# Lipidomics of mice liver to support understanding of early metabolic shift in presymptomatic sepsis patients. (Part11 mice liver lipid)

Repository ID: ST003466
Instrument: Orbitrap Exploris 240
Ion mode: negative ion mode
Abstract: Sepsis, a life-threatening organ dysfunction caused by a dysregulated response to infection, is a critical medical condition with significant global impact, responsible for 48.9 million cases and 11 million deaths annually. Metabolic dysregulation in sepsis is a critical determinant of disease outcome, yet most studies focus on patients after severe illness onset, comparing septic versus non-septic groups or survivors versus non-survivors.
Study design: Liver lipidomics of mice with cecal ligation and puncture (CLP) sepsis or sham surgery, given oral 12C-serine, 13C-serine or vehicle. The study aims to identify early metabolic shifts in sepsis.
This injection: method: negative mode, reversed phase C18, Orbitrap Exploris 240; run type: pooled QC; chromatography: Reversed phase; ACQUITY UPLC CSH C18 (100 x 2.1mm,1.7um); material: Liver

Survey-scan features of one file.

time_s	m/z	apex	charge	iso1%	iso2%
383	712.492	1.8e6	1	47	13
384	206.973	2.3e6	1	4	-
389	762.507	4.1e6	1	49	-
389	811.035	2.0e6	-	-	-
390	820.064	6.3e6	-	-	-
390	808.037	4.3e6	1	54	98
390	756.174	1.7e6	-	-	-
390	812.033	1.7e6	1	67	29
391	746.168	7.2e6	1	67	49
391	661.108	2.5e6	-	-	-
391	736.491	1.8e6	-	-	-
391	593.122	6.2e8	1	58	43
391	683.172	1.0e8	1	63	50
391	799.139	3.2e7	1	73	54
391	719.149	1.9e7	1	71	82
391	798.165	5.7e6	-	-	-
391	594.060	3.2e6	-	-	-
391	662.109	2.2e6	1	56	-
391	595.057	2.1e6	-	-	-
391	567.089	1.9e6	1	52	40
392	639.127	4.0e7	1	57	41
392	818.066	7.9e6	1	67	-
392	521.082	5.8e6	1	49	35
392	821.063	3.4e6	1	67	-
392	755.174	2.6e6	-	-	-
392	751.158	1.7e6	1	61	67
393	828.095	6.8e6	1	61	46
393	800.544	2.8e6	1	54	-
393	202.079	1.0e7	1	10	-
393	203.087	2.7e6	-	-	-
394	797.165	8.0e6	-	-	-
394	593.184	4.0e6	1	60	45
395	594.171	2.1e6	-	-	-
398	591.329	1.8e6	1	32	10
399	206.973	7.1e6	1	5	-
399	546.189	2.3e6	1	28	83
403	747.565	3.7e6	1	51	13
403	313.078	1.7e6	1	25	17
404	939.161	6.4e6	1	86	78
404	239.060	2.8e6	-	-	-
404	877.214	2.4e6	1	87	72
404	223.028	1.9e6	-	-	-
405	727.107	5.0e6	1	70	58
405	980.518	2.1e6	1	56	-
406	817.157	9.7e6	1	80	67
406	918.547	4.0e6	1	58	20
407	850.560	7.6e7	1	54	17
407	738.507	4.1e6	1	46	13
409	893.155	1.9e7	1	89	78
409	803.105	6.3e6	1	80	65
412	1007.148	2.2e6	1	84	88
419	876.575	1.2e7	1	55	18
420	834.528	4.7e6	1	57	20
427	898.087	1.8e6	1	56	49
429	887.193	1.1e7	1	74	58
429	776.544	3.8e6	1	44	12
433	817.158	2.6e6	-	-	-
433	818.158	2.2e6	1	81	42
435	885.549	4.1e7	1	53	17
435	223.028	1.7e6	-	-	-
437	826.560	5.1e7	1	49	15
438	762.508	6.8e7	1	49	14
438	803.196	2.0e6	1	70	60
441	830.495	2.1e6	1	51	19
441	894.547	1.8e6	-	-	-
447	896.186	2.5e6	1	81	74
448	869.165	8.4e6	1	82	97
448	903.152	3.9e6	1	78	74
448	932.103	1.8e6	1	74	70
449	852.575	1.3e7	1	52	15
449	947.181	8.2e6	1	85	65
449	788.523	2.0e7	1	51	15
449	810.528	4.1e6	1	50	-
449	861.549	1.7e6	1	59	-
450	743.139	2.7e8	1	70	59
450	833.189	2.0e7	1	79	65
450	815.178	5.7e6	1	80	-
450	202.079	4.9e6	1	12	-
450	653.086	1.8e6	1	60	30
451	789.144	1.7e7	1	74	62
452	817.156	1.4e7	-	-	-
452	818.157	1.3e7	1	80	41
452	727.108	9.0e6	1	66	53
453	803.196	1.6e7	1	73	59
455	802.560	1.2e8	1	48	14
456	714.147	7.3e6	-	-	-
456	715.145	5.4e6	1	44	18
456	593.122	2.8e6	1	59	-
456	757.191	2.2e6	1	58	60
457	667.141	8.1e7	1	63	50
457	595.101	3.6e7	1	54	38
457	871.550	2.0e6	1	30	-
457	505.051	2.0e6	-	-	-
458	713.146	1.1e7	-	-	-
458	932.517	2.2e6	-	-	-
459	871.184	1.7e6	1	79	-
460	870.547	4.1e6	-	-	-
460	902.113	2.5e6	1	81	66
461	873.157	4.2e6	1	80	64
461	793.169	2.0e6	1	66	97
464	206.973	5.2e6	-	-	-
466	843.167	2.3e6	1	73	55
469	828.575	2.1e7	1	51	14
469	833.189	4.9e6	1	78	71
469	521.082	3.1e6	1	43	30
469	893.155	2.0e6	1	84	74
470	743.139	1.6e7	1	70	57
470	567.088	4.7e6	1	53	37
470	879.193	3.5e6	1	79	67
471	738.508	3.8e7	1	46	13
472	806.495	2.5e6	1	53	-
474	1042.121	2.8e6	1	65	44
474	1050.152	2.6e6	1	97	81
474	1040.122	2.6e6	1	93	-
478	1021.197	1.5e7	1	87	83
478	1025.196	3.8e6	1	41	-
480	225.025	3.5e6	-	-	-
480	313.078	8.3e7	1	24	13
480	239.060	5.4e7	-	-	-
480	297.047	1.0e7	-	-	-
480	387.097	9.2e6	1	34	18
480	240.059	7.2e6	-	-	-
480	202.079	5.4e6	-	-	-
480	1019.222	2.1e6	1	93	-
481	951.234	2.3e8	1	90	81
481	223.028	3.5e7	-	-	-
481	943.204	1.5e7	1	62	39
481	941.205	1.3e7	1	89	-
481	461.116	6.6e6	1	37	22
481	241.056	6.1e6	-	-	-
481	968.224	5.6e6	1	73	71
481	224.027	5.0e6	1	10	8
481	977.230	3.6e6	1	91	72
481	579.070	2.0e6	-	-	-
481	741.160	1.8e6	1	68	-
482	669.119	1.9e6	1	58	50
482	1024.196	7.2e6	-	-	-
482	507.121	3.0e6	1	44	25
482	298.046	2.1e6	-	-	-
484	764.523	2.9e7	1	52	14
484	832.511	2.6e6	1	48	17
487	743.139	2.3e8	1	69	57
487	789.144	1.9e7	1	71	55
487	815.178	6.1e6	-	-	-
487	817.178	3.7e6	1	56	26
488	833.189	2.3e7	1	78	64
488	797.603	2.2e6	1	55	13
488	898.184	2.1e6	1	54	30
489	816.179	4.6e6	-	-	-
489	932.105	1.8e6	-	-	-
490	869.165	1.1e7	1	76	99
490	947.181	9.8e6	1	83	64
490	903.152	4.2e6	1	80	71
490	896.186	3.2e6	1	76	-
491	714.508	2.5e7	1	44	11
491	782.495	2.0e6	1	46	13
492	828.575	1.0e7	1	50	14
492	567.088	8.9e6	1	54	35
492	521.082	4.3e6	1	47	30
495	667.141	7.7e6	1	65	51
496	746.512	1.8e6	1	49	15
506	740.523	1.4e7	1	46	13
520	764.523	1.7e6	1	49	-
535	722.513	2.7e6	1	48	13
537	1085.128	3.9e6	1	104	103
540	946.578	2.1e6	1	61	22
541	878.591	2.2e7	1	57	17
541	1021.199	2.4e6	1	98	83
541	1025.156	2.4e6	1	103	106
541	817.158	1.4e7	1	78	70
541	727.108	5.9e6	1	70	57
541	907.207	3.8e6	1	82	74
547	778.560	4.0e6	1	45	12
565	1085.128	2.5e6	1	101	108
566	934.533	1.9e6	1	49	-
567	804.576	3.6e7	1	48	14
567	872.563	3.3e6	1	50	16
569	817.157	1.6e7	1	75	67
569	727.108	6.4e6	1	68	55
570	907.208	5.1e6	1	82	75
572	961.212	8.0e6	1	77	65
572	977.171	1.8e6	1	85	77
572	1021.200	3.1e6	1	88	79
572	943.184	2.3e6	1	85	108
579	582.510	6.1e6	1	41	11
579	650.497	2.0e6	1	42	11
581	922.578	2.2e6	1	60	18
582	854.591	2.9e7	1	53	17
582	790.539	2.5e7	1	50	16
582	1085.128	3.1e6	1	105	97
582	858.526	1.8e6	1	52	15
585	830.591	3.1e6	-	-	-
587	803.105	1.1e7	1	81	69
602	206.973	5.4e6	-	-	-
602	743.139	2.1e6	1	66	-
604	595.101	2.3e6	1	57	36
604	960.549	2.0e6	-	-	-
606	830.591	4.5e7	1	51	15
606	893.155	1.1e7	1	85	78
606	803.105	3.8e6	1	69	61
